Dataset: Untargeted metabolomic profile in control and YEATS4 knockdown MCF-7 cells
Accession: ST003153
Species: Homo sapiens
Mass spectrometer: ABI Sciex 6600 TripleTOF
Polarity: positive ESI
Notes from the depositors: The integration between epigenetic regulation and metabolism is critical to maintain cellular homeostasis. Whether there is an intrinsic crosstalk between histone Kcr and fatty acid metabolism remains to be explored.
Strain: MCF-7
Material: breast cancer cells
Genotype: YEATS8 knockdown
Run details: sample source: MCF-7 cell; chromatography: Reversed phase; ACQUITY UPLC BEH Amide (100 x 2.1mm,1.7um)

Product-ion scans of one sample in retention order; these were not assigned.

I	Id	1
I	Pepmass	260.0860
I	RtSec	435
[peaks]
52.957 0.08
57.035 0.08
62.015 0.08
70.065 0.08
71.053 0.08
76.016 0.08
84.045 0.15
85.028 0.23
86.098 0.15
87.082 0.08
98.977 1.00
104.110 0.23
104.850 0.08
106.120 0.08
108.037 0.08
109.028 0.08
112.053 0.08
113.062 0.08
116.982 0.08
121.085 0.08
135.084 0.15
168.075 0.31

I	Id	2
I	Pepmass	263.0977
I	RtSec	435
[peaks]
41.039 0.11
56.051 0.06
70.030 0.06
74.024 0.11
84.046 1.00
85.030 0.11
86.072 0.06
87.104 0.06
88.038 0.20
98.987 0.06
102.058 0.52
116.037 0.08
130.052 0.06
134.048 0.28
136.040 0.08
139.050 0.08
164.036 0.06
181.067 0.14
185.054 0.06
185.973 0.11
203.985 0.06

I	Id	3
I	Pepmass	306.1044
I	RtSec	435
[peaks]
70.029 0.14
84.046 0.86
88.040 1.00
102.058 0.42
130.054 0.79
131.049 0.59
136.047 0.12
148.066 0.37
157.065 0.06
159.044 0.09
160.008 0.06
164.040 0.15
168.069 0.11
177.039 0.12
179.051 0.06
181.063 0.08
182.051 0.06
185.063 0.40
197.061 0.06
203.078 0.06
217.089 0.06
245.079 0.06

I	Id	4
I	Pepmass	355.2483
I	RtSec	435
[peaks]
46.063 0.06
72.082 0.12
74.009 0.06
76.043 0.06
84.084 1.00
87.045 0.06
88.040 0.19
102.058 0.06
108.049 0.06
123.043 0.06
124.005 0.12
125.076 0.12
126.007 0.06
127.082 0.06
130.052 0.19
131.054 0.12
136.042 0.19
148.076 0.19
164.040 0.12
185.060 0.12
186.028 0.12
204.039 0.25

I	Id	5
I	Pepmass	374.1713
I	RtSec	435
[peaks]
70.066 1.00
84.048 0.09
98.066 0.04
130.055 0.05
148.060 0.04
195.084 0.04
199.112 0.36
227.108 0.14
241.089 0.20
245.126 0.04
259.098 0.14
272.143 0.04
287.150 0.04
328.162 0.04
356.165 0.04
359.917 0.04

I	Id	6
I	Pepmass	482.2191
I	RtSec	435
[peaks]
70.066 0.23
75.042 0.11
85.895 0.23
109.135 0.11
123.062 0.23
126.061 0.46
130.057 0.11
133.065 1.00
138.059 0.11
169.100 0.11
186.074 0.11
199.126 0.23
204.089 0.76
243.057 0.11
255.954 0.11
259.100 0.11
273.106 0.11
279.011 0.11
283.028 0.11
336.166 0.23
348.139 0.23
362.015 0.23

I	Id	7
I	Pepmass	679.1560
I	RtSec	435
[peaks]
86.100 0.11
120.084 0.11
123.060 0.11
136.065 0.39
221.124 0.11
222.120 0.11
235.096 0.11
288.136 0.16
316.131 0.16
317.121 0.21
348.087 1.00
387.175 0.21
388.174 0.16
415.052 0.11
428.057 0.54
486.234 0.11
487.248 0.11
500.084 0.63
539.089 0.33
540.075 0.53
557.092 0.11
662.129 0.43

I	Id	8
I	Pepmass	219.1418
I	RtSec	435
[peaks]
74.006 0.08
82.068 0.17
84.085 1.00
85.032 0.17
88.030 0.08
95.052 0.08
98.978 0.42
110.030 0.08
126.094 0.08
128.077 0.08
130.089 0.17
141.818 0.07
145.081 0.08
146.089 0.08
147.064 0.07
147.891 0.07
149.166 0.07
153.872 0.07
156.094 0.08
156.917 0.07
158.009 0.07
176.150 0.08

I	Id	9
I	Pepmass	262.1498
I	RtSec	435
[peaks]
60.081 0.06
71.075 0.10
74.025 0.04
84.083 1.00
86.096 0.24
98.987 0.11
112.085 0.04
129.105 0.04
158.957 0.08
166.956 0.04
184.974 0.86
202.984 0.10
244.040 0.04

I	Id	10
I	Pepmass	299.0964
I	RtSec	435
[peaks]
84.079 0.50
86.100 0.25
90.076 0.50
92.898 0.25
100.083 0.25
106.110 0.25
111.079 0.25
112.051 0.25
115.078 0.25
124.035 0.25
127.161 0.25
129.104 0.25
136.066 0.25
136.940 1.00
137.070 0.25
145.976 0.25
147.094 0.25
150.108 0.50
152.032 0.75
162.095 0.25
170.048 0.25
184.974 0.50

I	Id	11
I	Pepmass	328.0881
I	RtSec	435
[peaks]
57.068 0.67
72.062 0.33
97.063 0.33
98.988 0.67
108.024 0.33
110.074 0.67
115.137 0.33
120.082 0.33
124.095 0.33
128.006 0.33
132.089 0.33
138.060 0.67
149.095 0.33
152.039 0.33
156.033 0.67
180.081 0.67
181.029 0.67
199.043 0.67
231.103 0.67
254.154 0.67
285.079 1.00
310.135 0.67

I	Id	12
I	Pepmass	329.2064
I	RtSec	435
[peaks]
60.058 0.17
70.066 1.00
72.082 0.04
98.988 0.12
112.088 0.17
114.105 0.28
115.090 0.15
116.071 0.33
127.088 0.90
130.100 0.06
152.084 0.23
155.085 0.17
158.099 0.27
175.127 0.89
215.122 0.23
250.181 0.06
255.159 0.21
276.157 0.06
293.180 0.06
311.191 0.06
312.178 0.21
329.202 0.47

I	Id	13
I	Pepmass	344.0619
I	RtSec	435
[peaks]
70.066 0.40
72.079 0.16
88.042 0.16
97.029 0.16
98.987 1.00
114.114 0.08
115.088 0.16
116.072 0.08
127.095 0.16
136.061 0.16
155.085 0.16
158.097 0.24
165.060 0.16
175.133 0.24
213.133 0.16
215.120 0.16
250.177 0.16
255.159 0.16
276.162 0.16
312.178 0.24
327.081 0.16
329.205 0.40

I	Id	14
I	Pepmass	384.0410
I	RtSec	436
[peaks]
50.033 0.05
61.951 0.05
73.028 0.11
80.053 0.05
86.101 0.05
97.031 0.30
98.991 0.05
112.053 1.00
123.060 0.27
129.110 0.05
136.063 0.11
143.934 0.05
157.011 0.05
158.182 0.05
158.959 0.05
165.080 0.05
172.020 0.11
180.974 0.11
183.140 0.05
270.007 0.27
283.026 0.11
318.078 0.11

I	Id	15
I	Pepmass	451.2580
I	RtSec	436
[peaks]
72.086 0.04
74.042 0.04
84.049 0.04
101.071 0.04
112.050 0.08
122.063 0.04
123.060 0.04
126.059 0.20
129.104 0.16
130.044 0.04
136.063 0.12
138.059 0.08
144.072 0.08
147.116 0.12
153.940 0.04
168.075 0.08
186.084 0.23
204.097 0.08
212.140 0.08
213.133 0.08
230.166 0.08
248.174 1.00

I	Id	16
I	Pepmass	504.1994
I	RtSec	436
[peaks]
60.023 0.07
70.076 0.07
97.031 0.14
115.158 0.07
123.059 0.07
129.112 0.14
136.063 0.21
144.052 0.07
146.895 0.07
156.089 0.14
177.037 0.07
185.094 0.07
187.804 0.07
191.234 0.07
213.101 0.07
236.190 0.07
238.094 0.07
243.106 0.07
289.099 0.21
358.130 0.14
389.180 0.14
504.200 1.00

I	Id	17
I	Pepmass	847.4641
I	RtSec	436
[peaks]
44.069 0.01
57.925 0.01
66.942 0.01
120.062 0.01
161.001 0.01
255.832 0.01
301.170 0.01
316.024 0.01
343.290 0.01
358.130 0.01
416.210 0.01
459.888 0.01
504.191 0.02
504.311 0.01
529.513 0.01
532.359 0.01
568.635 0.01
576.025 0.01
580.500 0.01
587.046 0.01
844.872 0.01
847.463 1.00

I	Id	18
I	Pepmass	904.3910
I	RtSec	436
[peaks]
72.082 0.04
89.955 0.04
157.846 0.04
187.804 0.04
204.097 0.07
220.098 0.04
248.129 0.45
251.773 0.04
274.110 0.04
292.110 0.11
308.976 0.04
331.145 0.04
366.161 0.11
433.213 0.07
451.222 1.00
454.177 0.07
613.287 0.41
644.100 0.07
657.263 0.26
847.463 0.94
848.466 0.07
904.402 0.40

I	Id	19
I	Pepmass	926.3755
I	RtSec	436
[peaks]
226.272 0.03
228.865 0.03
248.136 0.06
277.113 0.03
336.894 0.03
350.196 0.06
357.665 0.03
366.153 0.03
410.763 0.03
433.219 0.06
451.219 0.15
453.096 0.03
522.618 0.03
587.077 0.03
594.904 0.03
613.266 0.06
635.267 0.09
657.267 0.09
904.279 0.06
904.414 0.06
909.345 0.06
926.363 1.00

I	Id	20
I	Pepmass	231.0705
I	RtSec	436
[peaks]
47.054 0.50
57.036 0.50
70.066 1.00
84.043 0.50
85.006 0.50
97.026 0.50
98.985 0.50
120.000 0.50
151.900 0.43
153.199 0.43
155.190 0.43
161.069 0.43
162.164 0.43
167.094 0.43
168.073 0.43
168.892 0.43
174.109 0.43
175.997 0.43
176.196 0.43
178.099 0.43
182.980 0.43
208.126 0.50

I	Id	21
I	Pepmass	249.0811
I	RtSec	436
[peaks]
43.020 0.26
46.031 0.05
56.051 0.05
69.034 0.09
70.031 0.24
72.084 0.24
73.085 0.24
74.025 0.19
84.084 0.09
88.044 1.00
97.044 0.09
98.023 0.09
116.043 0.05
118.079 0.05
124.041 0.36
125.043 0.05
126.024 0.09
134.054 0.14
143.050 0.14
150.023 0.19
168.029 0.09
189.052 0.09

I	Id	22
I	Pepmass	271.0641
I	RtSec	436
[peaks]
41.022 0.20
46.940 0.20
69.071 0.20
70.066 0.60
73.082 0.20
77.087 0.20
83.060 0.20
85.039 0.20
88.044 0.20
90.981 0.20
97.062 0.20
110.077 0.40
111.057 0.20
116.031 0.20
123.057 0.60
124.060 0.20
125.007 0.20
151.170 0.20
152.075 1.00
167.012 0.20
168.082 0.20
173.091 0.20

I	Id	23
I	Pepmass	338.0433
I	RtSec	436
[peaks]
56.050 0.20
69.035 0.20
70.065 0.20
78.984 0.20
84.048 0.20
85.040 0.20
97.026 0.20
101.061 0.40
108.049 0.40
110.070 0.20
116.077 0.40
122.064 0.40
123.059 0.20
126.072 1.00
130.059 0.20
154.082 0.20
155.095 0.40
168.046 0.40
176.043 0.40
204.037 0.80
238.122 0.40
242.948 0.40

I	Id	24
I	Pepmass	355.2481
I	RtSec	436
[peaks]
70.069 0.11
79.037 0.05
84.083 1.00
98.983 0.05
106.084 0.05
110.062 0.05
112.045 0.05
117.038 0.05
123.066 0.05
130.060 0.05
135.052 0.05
140.934 0.05
154.062 0.05
163.046 0.05
182.089 0.05
199.107 0.05
203.822 0.05
204.039 0.35
214.027 0.05
222.043 0.05
228.096 0.05
241.932 0.11

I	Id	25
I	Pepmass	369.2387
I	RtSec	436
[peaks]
70.066 1.00
72.084 0.20
84.085 0.40
98.024 0.20
102.057 0.20
103.854 0.20
110.072 0.20
112.054 1.00
115.088 0.20
122.164 0.20
156.073 0.20
156.984 0.20
157.121 0.20
170.012 0.40
175.123 0.20
182.091 0.20
183.983 0.20
192.088 0.20
213.137 0.40
237.149 0.40
352.219 0.40
369.239 0.40

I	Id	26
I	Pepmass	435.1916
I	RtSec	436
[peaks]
96.945 0.33
102.969 0.33
110.067 0.33
112.054 1.00
115.022 0.33
134.828 0.33
136.066 0.33
155.090 0.33
156.080 0.33
158.002 0.33
173.093 0.33
179.130 0.33
202.122 0.33
206.023 0.33
207.106 0.33
213.115 0.33
215.844 0.33
217.093 0.67
252.128 0.67
284.069 0.67
369.233 0.67
391.709 0.67

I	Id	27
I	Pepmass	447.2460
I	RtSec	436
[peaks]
57.073 0.17
71.088 0.34
85.105 0.17
95.025 0.17
97.032 0.17
97.935 0.34
112.051 0.85
127.031 0.17
130.057 0.17
132.065 0.17
149.026 0.68
170.061 0.34
175.101 0.17
181.097 0.17
185.100 0.34
192.850 0.17
200.149 0.17
205.134 0.17
226.080 0.17
228.070 0.17
245.134 0.17
447.246 1.00

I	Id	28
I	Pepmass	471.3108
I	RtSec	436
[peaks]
70.069 0.19
72.084 1.00
110.062 0.19
125.075 0.19
130.049 0.10
135.940 0.10
136.065 0.19
147.082 0.10
162.025 0.10
170.065 0.10
174.109 0.10
180.054 0.10
180.942 0.10
185.052 0.10
199.122 0.10
225.098 0.39
238.081 0.29
273.120 0.19
374.173 0.19
435.175 0.19
453.177 0.19
471.317 0.66

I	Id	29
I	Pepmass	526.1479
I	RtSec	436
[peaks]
70.063 0.14
72.083 0.14
78.943 0.14
130.057 0.28
152.061 0.14
170.052 0.14
177.040 0.28
178.808 0.14
192.199 0.14
204.043 0.14
205.173 0.14
211.027 0.28
231.054 0.57
235.035 0.28
305.038 0.88
364.016 0.28
380.065 0.43
397.102 1.00
406.083 0.28
451.115 0.57
471.213 0.28
509.119 0.43

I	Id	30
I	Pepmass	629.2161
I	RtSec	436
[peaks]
112.053 0.50
171.138 0.25
184.063 0.25
189.042 0.25
216.098 0.25
234.060 0.25
235.033 0.25
262.158 0.25
292.151 0.25
302.239 0.25
305.016 0.75
306.077 0.25
322.045 0.25
347.063 0.25
353.224 0.25
368.030 0.25
369.036 0.25
369.855 0.25
374.899 0.25
397.132 0.25
441.156 0.25
629.214 1.00
